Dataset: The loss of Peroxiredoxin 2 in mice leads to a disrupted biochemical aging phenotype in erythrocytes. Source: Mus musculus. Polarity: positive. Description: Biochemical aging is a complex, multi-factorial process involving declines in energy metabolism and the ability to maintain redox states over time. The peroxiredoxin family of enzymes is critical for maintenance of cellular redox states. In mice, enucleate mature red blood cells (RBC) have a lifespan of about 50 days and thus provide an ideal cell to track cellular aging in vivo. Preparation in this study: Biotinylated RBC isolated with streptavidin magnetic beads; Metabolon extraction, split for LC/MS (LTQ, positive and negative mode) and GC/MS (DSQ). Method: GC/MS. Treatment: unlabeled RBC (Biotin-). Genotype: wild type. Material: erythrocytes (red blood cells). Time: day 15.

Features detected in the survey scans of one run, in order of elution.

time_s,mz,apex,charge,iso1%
395,149.2,8.3e4,-,-
395,281.1,1.9e5,-,-
395,146.5,1.7e5,-,-
395,68.6,6.1e4,-,-
395,72.1,1.3e5,-,-
395,133.0,9.1e4,-,-
396,96.2,9.0e4,-,-
396,206.3,6.2e4,-,-
396,193.1,8.0e4,-,-
396,260.2,6.5e4,-,-
397,205.5,6.3e4,-,-
397,146.1,9.5e4,-,-
398,299.2,8.8e4,-,-
398,72.0,6.2e4,-,-
398,205.9,6.2e4,-,-
399,267.1,6.5e4,-,-
399,466.2,6.4e4,-,-
399,282.1,6.3e4,-,-
400,66.1,7.1e4,-,-
401,120.0,6.0e4,-,-
404,72.2,1.9e5,-,-
405,281.2,2.0e5,-,-
405,192.2,1.0e5,-,-
405,282.2,9.0e4,-,-
405,132.9,8.3e4,-,-
405,160.2,7.9e4,-,-
405,306.2,7.7e4,-,-
405,205.0,7.6e4,-,-
405,229.1,7.5e4,-,-
405,68.6,7.5e4,-,-
405,144.1,2.2e5,-,-
405,186.3,1.5e5,-,-
405,279.1,1.2e5,-,-
405,221.2,1.2e5,-,-
405,205.2,1.0e5,-,-
405,117.2,9.6e4,-,-
405,410.2,9.5e4,-,-
405,151.0,9.1e4,-,-
405,225.1,7.5e4,-,-
405,131.1,6.6e4,-,-
405,188.1,6.5e4,-,-
405,193.2,6.3e4,-,-
405,186.0,1.3e5,-,-
405,210.2,6.0e4,-,-
406,146.2,9.2e4,-,-
406,59.1,7.6e4,-,-
406,298.3,7.0e4,-,-
406,299.2,1.7e5,1,31
406,191.1,1.4e5,-,-
406,168.2,1.1e5,-,-
406,296.1,9.4e4,-,-
406,211.2,8.0e4,-,-
406,71.1,7.7e4,-,-
406,300.0,6.8e4,-,-
406,283.1,6.6e4,1,28
406,322.1,6.0e4,-,-
406,280.3,5.9e4,-,-
406,206.1,1.2e5,-,-
406,69.1,1.1e5,-,-
406,143.7,8.3e4,-,-
407,186.2,2.0e5,-,-
407,100.0,7.6e4,-,-
407,116.2,7.3e4,-,-
407,185.3,6.0e4,-,-
407,144.2,2.5e5,-,-
407,70.1,2.3e5,-,-
407,56.1,9.1e4,-,-
407,191.9,8.9e4,-,-
407,66.1,8.2e4,-,-
409,299.1,9.9e4,-,-
410,86.1,9.2e4,-,-
410,72.1,1.1e5,-,-
410,66.2,5.8e4,-,-
410,245.1,9.1e4,-,-
410,120.0,6.2e4,-,-
411,191.6,7.5e4,-,-
411,187.9,8.4e4,-,-
411,205.0,7.0e4,-,-
411,131.1,6.9e4,-,-
412,220.9,6.9e4,-,-
412,144.2,1.0e5,-,-
413,144.6,6.4e4,-,-
414,95.8,6.0e4,-,-
414,188.0,2.1e5,-,-
414,215.5,1.3e5,-,-
414,76.1,9.9e4,-,-
414,306.0,8.6e4,-,-
414,115.2,7.8e4,-,-
414,116.9,7.8e4,-,-
414,187.1,5.8e4,-,-
414,278.2,2.8e5,1,28
414,116.1,2.5e5,-,-
414,133.1,2.4e5,1,16
414,216.3,2.0e5,-,-
414,59.1,1.9e5,-,-
414,131.1,1.9e5,-,-
414,146.2,1.6e5,-,-
414,189.1,1.6e5,-,-
414,132.1,1.4e5,-,-
414,114.1,1.3e5,-,-
414,117.2,1.1e5,-,-
414,130.2,1.1e5,-,-
414,58.1,9.1e4,-,-
414,103.0,8.6e4,-,-
414,172.2,8.4e4,-,-
414,101.0,8.2e4,-,-
414,192.2,8.1e4,-,-
414,190.1,8.0e4,-,-
414,221.1,6.9e4,-,-
414,279.7,6.1e4,-,-
414,84.1,6.0e4,-,-
415,217.1,1.5e5,-,-
415,71.3,1.4e5,-,-
415,255.0,1.2e5,-,-
415,166.0,9.7e4,-,-
415,96.1,8.5e4,-,-
415,57.1,7.0e4,-,-
415,97.9,6.9e4,-,-
415,99.3,6.8e4,-,-
415,202.6,1.1e5,-,-
415,239.1,9.0e4,-,-
415,182.2,8.7e4,-,-
415,86.1,6.8e4,-,-
415,55.2,6.7e4,-,-
415,238.6,6.2e4,-,-
415,98.4,5.9e4,-,-
415,85.0,5.8e4,-,-
415,255.2,2.2e5,-,-
416,191.1,9.7e4,-,-
416,117.1,1.0e5,-,-
416,131.1,6.9e4,-,-
417,149.1,7.3e4,-,-
417,221.2,1.4e5,-,-
417,220.7,8.0e4,-,-
417,170.1,5.9e4,-,-
417,198.3,7.1e4,-,-
418,68.8,6.6e4,-,-
418,188.1,7.1e4,-,-
420,96.1,8.2e4,-,-
420,193.1,7.2e4,-,-
421,281.2,8.7e4,-,-
421,191.4,7.6e4,-,-
421,68.7,6.9e4,-,-
422,170.0,6.4e4,-,-
422,115.0,1.1e5,-,-
422,231.2,6.1e4,-,-
422,126.1,1.8e5,-,-
422,58.1,1.6e5,-,-
422,74.1,1.6e5,-,-
422,172.1,1.5e5,-,-
422,100.1,1.3e5,-,-
422,209.1,1.2e5,-,-
422,98.2,9.4e4,-,-
422,117.2,9.1e4,-,-
422,59.1,8.0e4,-,-
422,131.2,7.6e4,-,-
422,70.2,6.5e4,-,-
422,206.4,1.3e5,-,-
422,130.1,7.7e4,-,-
423,66.0,8.4e4,-,-
423,299.2,7.0e4,-,-
423,188.2,6.3e4,-,-
423,146.3,6.9e4,-,-
424,206.6,1.5e5,-,-
425,99.1,9.1e4,-,-
425,56.2,1.3e5,-,-
425,69.1,1.2e5,-,-
425,209.2,7.2e4,-,-
425,155.1,6.3e4,-,-
425,192.1,1.1e5,-,-
426,111.1,1.2e5,-,-
426,191.1,8.1e4,-,-
426,96.2,1.5e5,-,-
426,100.0,8.1e4,-,-
426,117.1,2.8e5,1,15
426,219.1,2.3e5,-,-
426,101.0,1.1e5,-,-
426,291.2,9.9e4,-,-
426,133.0,9.8e4,1,13
426,116.2,8.3e4,-,-
426,57.2,7.4e4,-,-
426,193.2,6.6e4,-,-
427,220.3,1.0e5,-,-
427,221.1,1.4e5,-,-
427,299.2,8.1e4,-,-
427,130.6,5.8e4,-,-
428,281.1,1.2e5,-,-
429,147.9,6.2e4,-,-
429,131.1,6.4e4,-,-
429,133.1,7.3e4,-,-
430,280.9,6.5e4,-,-
430,72.4,1.0e5,-,-
430,74.1,9.6e4,-,-
431,66.2,6.4e4,-,-
431,149.1,7.2e4,-,-
432,209.2,8.3e4,-,-
432,119.4,6.0e4,-,-
433,221.3,1.0e5,-,-
433,146.4,9.7e4,-,-
433,190.8,6.9e4,-,-
435,74.7,1.1e5,-,-
436,95.4,5.7e4,-,-
436,206.4,1.3e5,-,-
436,96.8,6.9e4,-,-
437,96.1,7.0e4,-,-
437,209.2,7.4e4,-,-
438,206.4,1.0e5,-,-
438,192.3,7.9e4,-,-
438,148.1,9.2e4,-,-
438,69.1,8.8e4,-,-
438,191.9,5.8e4,-,-
439,72.1,9.9e4,-,-
439,113.9,7.0e4,-,-
439,149.0,8.0e4,-,-
439,58.1,7.1e4,-,-
439,269.2,6.0e4,-,-
439,283.1,5.9e4,-,-
439,270.2,7.8e4,-,-
442,188.3,5.9e4,-,-
442,205.3,6.0e4,-,-
442,78.0,5.8e4,-,-
443,159.9,6.7e4,-,-
443,243.3,6.0e4,-,-
444,206.5,1.4e5,-,-
444,125.0,2.6e5,-,-
444,82.1,1.1e5,-,-
444,70.1,1.1e5,-,-
444,56.2,2.4e5,-,-
444,96.1,1.4e5,-,-
444,124.4,1.4e5,-,-
444,110.2,1.1e5,-,-
444,55.1,1.0e5,-,-
444,97.0,9.1e4,-,-
444,71.0,8.2e4,-,-
445,148.2,7.2e4,-,-
445,209.1,8.1e4,-,-
446,192.5,8.0e4,-,-
446,149.1,8.7e4,-,-
446,146.1,6.6e4,-,-
447,131.2,7.5e4,-,-
449,148.2,8.6e4,-,-
449,96.0,9.7e4,-,-
449,69.0,8.8e4,-,-
450,76.1,8.7e4,-,-
450,149.2,7.3e4,-,-
450,72.3,1.3e5,-,-
451,120.0,7.2e4,-,-
452,191.1,8.2e4,-,-
452,280.9,1.1e5,-,-
452,119.8,6.1e4,-,-
453,77.8,6.7e4,-,-
454,146.5,7.8e4,-,-
455,209.1,1.0e5,-,-
455,281.2,9.9e4,-,-
457,206.2,7.1e4,-,-
458,208.2,1.8e5,-,-
458,76.1,7.9e4,-,-
459,192.2,7.9e4,-,-
459,252.1,6.8e4,-,-
459,188.3,6.0e4,-,-
460,146.1,1.3e5,-,-
460,190.9,8.3e4,-,-
460,70.0,6.0e4,-,-
460,72.3,2.0e5,-,-
460,206.4,1.1e5,-,-
460,71.6,6.1e4,-,-
461,77.0,1.8e5,-,-
461,76.0,8.1e4,-,-
461,163.5,6.6e4,-,-
461,74.1,8.7e4,-,-
462,163.0,1.5e5,-,-
462,131.1,7.6e4,-,-
462,221.1,9.1e4,-,-
462,77.3,9.4e4,-,-
463,205.0,6.2e4,-,-
463,120.1,7.1e4,1,12
464,160.2,6.8e4,-,-
465,71.1,2.7e5,-,-
465,72.1,1.9e5,-,-
465,58.2,8.1e4,-,-
465,76.4,8.1e4,-,-
465,327.0,6.7e4,-,-
465,145.8,7.6e4,-,-
465,282.1,7.3e4,-,-
465,327.3,7.2e4,-,-
466,193.1,5.8e4,-,-
466,69.0,9.6e4,-,-
466,146.5,9.8e4,-,-
468,76.1,7.4e4,-,-
468,281.0,1.5e5,-,-
468,265.2,1.1e5,-,-
468,151.1,2.6e5,1,16
468,146.2,1.3e5,-,-
468,150.1,1.2e5,-,-
468,131.1,1.1e5,-,-
468,192.2,6.2e4,-,-
469,59.1,6.0e4,-,-
469,68.9,8.2e4,-,-
469,132.9,2.2e5,-,-
469,209.2,1.0e5,-,-
469,117.0,8.5e4,-,-
469,96.1,7.0e4,-,-
469,66.1,5.9e4,-,-
470,282.1,2.3e5,-,-
470,103.2,2.1e5,-,-
470,89.4,1.8e5,-,-
470,56.1,1.5e5,-,-
470,104.1,1.5e5,-,-
470,149.1,1.4e5,-,-
470,283.1,1.4e5,-,-
470,69.2,1.3e5,-,-
470,134.2,9.6e4,-,-
470,51.0,8.6e4,-,-
470,84.1,8.2e4,-,-
470,115.1,8.0e4,-,-
470,205.3,7.9e4,-,-
470,353.5,7.7e4,-,-
470,145.3,6.9e4,-,-
470,120.0,6.9e4,-,-
470,55.1,2.2e5,-,-
470,72.2,2.1e5,-,-
470,285.1,1.8e5,-,-
470,79.0,1.5e5,-,-
470,119.1,1.4e5,-,-
470,221.1,9.0e4,-,-
470,369.1,8.8e4,-,-
470,267.2,8.4e4,-,-
470,70.1,8.2e4,-,-
470,88.6,8.0e4,-,-
470,53.1,6.0e4,-,-
470,283.3,7.8e4,-,-
470,280.4,7.4e4,-,-
470,104.4,6.2e4,-,-
471,188.2,5.8e4,-,-
471,171.2,8.1e4,-,-
471,170.2,2.7e5,-,-
472,265.1,6.3e4,-,-
473,71.9,1.7e5,-,-
473,189.2,1.3e5,-,-
473,190.1,8.8e4,-,-
473,133.2,7.4e4,-,-
473,59.1,7.3e4,-,-
473,234.2,6.4e4,-,-
473,145.0,6.0e4,-,-
473,233.2,2.2e5,-,-
473,132.9,1.8e5,-,-
473,146.2,1.7e5,-,-
473,217.3,8.2e4,-,-
473,245.1,8.1e4,1,19
473,55.2,7.2e4,-,-
473,221.2,7.2e4,-,-
473,101.1,7.1e4,-,-
473,116.9,6.9e4,-,-
473,69.1,7.7e4,-,-
473,193.1,6.0e4,-,-
474,282.2,6.7e4,-,-
474,96.2,6.4e4,-,-
475,191.1,7.5e4,-,-
475,299.3,6.6e4,-,-
475,206.3,8.8e4,-,-
476,68.8,8.7e4,-,-
477,188.2,6.5e4,-,-
478,209.2,9.2e4,-,-
478,146.2,1.0e5,-,-
479,133.1,7.2e4,-,-
479,206.5,1.2e5,-,-
479,191.2,7.7e4,-,-
479,131.2,6.0e4,-,-
479,72.1,8.1e4,-,-
480,72.5,1.0e5,-,-
481,96.3,6.7e4,-,-
484,205.5,5.9e4,-,-
484,96.2,7.9e4,-,-
484,146.0,1.1e5,-,-
484,180.2,2.0e5,1,18
484,193.3,1.8e5,-,-
484,76.1,1.7e5,-,-
484,103.1,1.4e5,-,-
484,192.3,1.2e5,-,-
484,179.2,9.9e4,-,-
484,71.5,9.8e4,-,-
484,102.0,9.4e4,-,-
484,298.3,8.6e4,-,-
484,91.1,7.1e4,-,-
484,57.2,5.8e4,-,-
485,208.2,1.7e5,-,-
485,130.9,1.4e5,-,-
485,194.6,1.3e5,-,-
485,193.0,1.3e5,-,-
485,59.1,1.2e5,-,-
485,104.1,1.1e5,-,-
485,149.0,1.1e5,-,-
485,78.0,9.4e4,-,-
485,124.0,7.7e4,-,-
485,178.1,7.3e4,-,-
485,119.3,7.1e4,-,-
485,160.1,6.7e4,-,-
485,151.0,6.7e4,-,-
485,117.2,6.5e4,-,-
485,299.1,6.0e4,-,-
